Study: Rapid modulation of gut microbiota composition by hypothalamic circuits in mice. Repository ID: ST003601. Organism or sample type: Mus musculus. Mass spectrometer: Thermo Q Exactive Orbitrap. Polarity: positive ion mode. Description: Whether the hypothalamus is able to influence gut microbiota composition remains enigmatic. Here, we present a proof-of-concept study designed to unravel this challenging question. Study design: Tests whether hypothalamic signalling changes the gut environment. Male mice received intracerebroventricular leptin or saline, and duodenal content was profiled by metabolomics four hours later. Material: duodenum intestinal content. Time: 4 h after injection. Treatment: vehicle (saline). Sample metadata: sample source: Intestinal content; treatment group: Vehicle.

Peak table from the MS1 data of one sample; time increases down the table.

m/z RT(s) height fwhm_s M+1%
137.1073 1043 3.8e4 51 -
149.0710 1043 3.7e4 19 -
359.2034 1046 1.1e5 19 -
428.7841 1049 1.5e5 16 -
262.1759 1049 8.8e4 13 -
135.0877 1049 7.3e4 26 -
113.1074 1049 4.7e4 22 -
190.1074 1049 4.6e4 64 -
134.0712 1049 4.6e4 48 -
158.0812 1049 4.0e4 42 -
241.1543 1049 3.9e4 38 -
390.2344 1052 9.7e4 13 -
216.2071 1052 8.8e4 13 -
298.1508 1052 6.5e4 19 -
207.6393 1052 5.4e4 13 -
127.0503 1052 5.4e4 125 -
181.0720 1052 5.3e4 38 -
145.0971 1052 4.2e4 83 -
255.1450 1055 7.1e5 16 -
284.1351 1055 3.9e5 13 -
310.1758 1055 2.4e5 16 -
288.2279 1059 5.1e5 16 -
243.1086 1059 4.6e5 22 -
218.1498 1059 2.4e5 16 -
260.1715 1059 2.1e5 16 -
347.2034 1059 1.9e5 16 -
144.6177 1059 1.3e5 13 -
301.1868 1059 1.2e5 13 -
402.2346 1059 1.1e5 16 -
129.0740 1059 6.8e4 96 -
129.1047 1059 5.0e4 29 -
138.0429 1059 4.7e4 38 -
188.1281 1059 4.4e4 29 -
378.3111 1059 4.2e4 93 -
142.0265 1059 3.6e4 13 -
210.1236 1059 3.5e4 22 -
270.1195 1062 3.1e5 19 -
213.6391 1062 1.3e5 16 -
235.0800 1062 9.4e4 19 -
250.1219 1062 8.4e4 16 -
292.1013 1062 6.7e4 16 -
77.0427 1062 4.0e4 51 -
213.0982 1065 1.5e6 16 8
74.0601 1065 1.2e6 22 -
289.1868 1065 6.7e5 13 -
336.2440 1065 1.3e5 19 -
311.1686 1065 8.5e4 10 -
303.1772 1065 6.3e4 32 -
160.1080 1065 4.0e4 311 -
183.9651 1065 3.6e4 35 -
333.1876 1068 1.4e5 16 -
278.1280 1068 1.0e5 32 -
265.0906 1068 8.1e4 19 -
138.1025 1068 6.4e4 26 -
331.1974 1071 2.2e5 19 -
304.1612 1071 8.9e4 13 -
137.0513 1071 3.8e4 135 -
123.0553 1075 9.6e5 93 -
513.3089 1075 3.1e5 16 59
164.1070 1075 4.0e4 292 -
100.0393 1075 3.4e4 74 -
167.1179 1078 2.9e5 19 -
173.1649 1078 2.6e5 16 -
166.0803 1078 3.5e4 26 -
226.1548 1078 3.4e4 148 -
151.6256 1081 1.1e6 13 16
88.0757 1081 9.1e5 446 -
141.1135 1081 6.0e5 45 -
94.0621 1081 5.8e5 16 -
319.1973 1081 2.7e5 19 -
92.0592 1081 1.5e5 16 -
317.1929 1081 1.5e5 19 -
302.2437 1081 6.9e4 16 -
118.0898 1081 5.5e4 19 -
345.0777 1081 5.1e4 77 -
113.0903 1081 4.3e4 115 -
122.0844 1084 1.5e6 19 -
74.0601 1084 1.4e6 238 -
120.0807 1084 1.0e6 42 7
86.0964 1084 7.5e5 19 -
147.0764 1084 6.6e5 19 -
156.0721 1084 5.1e5 16 -
114.0625 1084 4.4e5 83 -
176.1135 1084 4.0e5 19 -
61.0287 1084 3.2e5 51 -
76.0758 1084 2.9e5 648 -
148.0968 1084 2.5e5 16 -
134.0812 1084 2.5e5 19 -
189.1233 1084 2.4e5 16 -
203.1390 1084 2.3e5 13 -
275.1710 1084 2.2e5 16 -
60.0447 1084 2.2e5 729 -
128.0818 1084 1.9e5 529 -
70.0653 1084 1.9e5 77 -
89.0709 1084 1.8e5 696 -
287.2438 1084 1.7e5 13 -
133.0317 1084 1.6e5 16 -
187.1077 1084 1.4e5 16 -
79.0431 1084 1.3e5 19 -
298.1481 1084 1.3e5 13 -
175.1074 1084 1.3e5 16 -
91.0520 1084 1.2e5 19 -
215.1389 1084 1.2e5 19 -
180.1019 1084 1.1e5 19 -
114.0553 1084 9.8e4 16 -
111.0442 1084 8.9e4 26 -
169.0972 1084 8.8e4 64 -
152.0541 1084 8.8e4 29 -
156.1383 1084 8.7e4 754 -
162.0761 1084 8.6e4 32 -
229.1545 1084 8.4e4 26 -
231.1701 1084 8.0e4 26 -
154.0722 1084 6.3e4 16 -
199.1077 1084 5.5e4 157 -
257.1241 1084 5.3e4 13 -
210.1124 1084 5.3e4 51 -
154.0862 1084 5.2e4 150 -
123.0996 1084 5.1e4 80 -
129.1046 1084 4.8e4 35 -
75.0571 1084 4.7e4 167 -
135.0916 1084 4.6e4 29 -
164.0918 1084 4.5e4 35 -
126.1278 1084 4.4e4 51 -
170.0811 1084 4.3e4 452 -
83.0519 1084 3.9e4 51 -
124.1001 1087 1.2e6 19 -
72.0809 1087 9.0e5 61 -
232.1402 1087 7.8e5 16 -
349.2078 1087 6.0e5 13 12
121.0648 1087 4.7e5 16 -
131.1179 1087 1.4e5 465 -
141.0659 1087 1.2e5 22 -
371.1896 1087 1.1e5 13 -
196.0969 1087 1.0e5 99 -
87.0441 1087 9.1e4 29 -
217.1545 1087 8.2e4 22 -
136.0426 1087 4.5e4 42 -
131.1204 1087 4.4e4 173 -
179.1178 1087 4.1e4 199 -
245.1857 1087 3.5e4 29 -
170.1651 1091 1.7e6 16 10
305.1815 1091 4.6e5 13 -
202.1913 1091 3.0e5 16 -
199.1429 1091 2.0e5 13 -
332.1925 1091 1.5e5 16 -
327.1635 1091 9.1e4 19 -
244.2018 1091 4.0e4 86 -
186.0873 1091 3.8e4 273 -
107.0604 1091 3.5e4 51 -
120.0655 1097 1.1e6 77 -
240.1316 1097 3.5e5 13 -
347.2034 1097 1.7e5 13 -
116.0726 1097 5.2e4 38 -
166.0805 1097 5.1e4 71 -
156.0655 1097 3.9e4 588 -
170.1175 1097 3.6e4 29 -
62.0603 1103 6.8e5 218 -
289.1615 1103 4.7e5 16 -
114.0987 1103 1.5e5 42 -
572.2419 1103 1.4e5 13 -
363.1981 1103 1.4e5 13 -
215.6547 1103 9.0e4 13 -
166.0724 1103 4.4e4 74 -
409.7169 1103 4.0e4 13 -
132.1130 1103 3.8e4 22 -
291.1846 1107 5.0e5 16 -
303.1772 1107 3.3e5 13 -
270.1421 1107 2.8e5 13 -
410.7245 1107 6.8e4 16 -
161.1284 1110 1.4e6 19 8
144.1019 1110 3.7e5 19 -
139.0978 1110 2.2e5 19 -
130.0863 1113 1.6e6 96 -
204.1342 1113 7.6e5 16 -
114.0629 1113 3.5e5 32 -
319.1719 1113 2.1e5 13 -
346.2081 1113 1.3e5 13 -
122.0711 1113 6.7e4 19 -
190.1073 1113 4.6e4 58 -
100.0393 1113 4.2e4 109 -
137.1073 1113 3.5e4 48 -
246.1558 1116 6.8e5 16 -
141.1134 1116 6.1e5 32 -
60.0811 1116 2.4e5 109 -
284.1326 1116 2.1e5 13 -
151.0965 1116 1.6e5 680 -
479.7875 1116 3.4e4 16 -
123.0552 1119 9.3e5 234 -
67.0418 1119 3.4e5 302 -
433.2401 1119 6.9e4 13 -
261.1555 1123 5.0e5 13 -
206.1518 1123 2.7e5 22 26
283.1373 1123 9.9e4 13 -
335.1919 1123 7.9e4 22 -
341.1558 1123 7.0e4 19 -
89.0791 1123 4.8e4 543 -
218.1498 1126 7.5e5 16 -
141.1134 1126 5.3e5 39 -
275.1710 1126 4.5e5 13 -
83.0630 1126 3.3e5 42 -
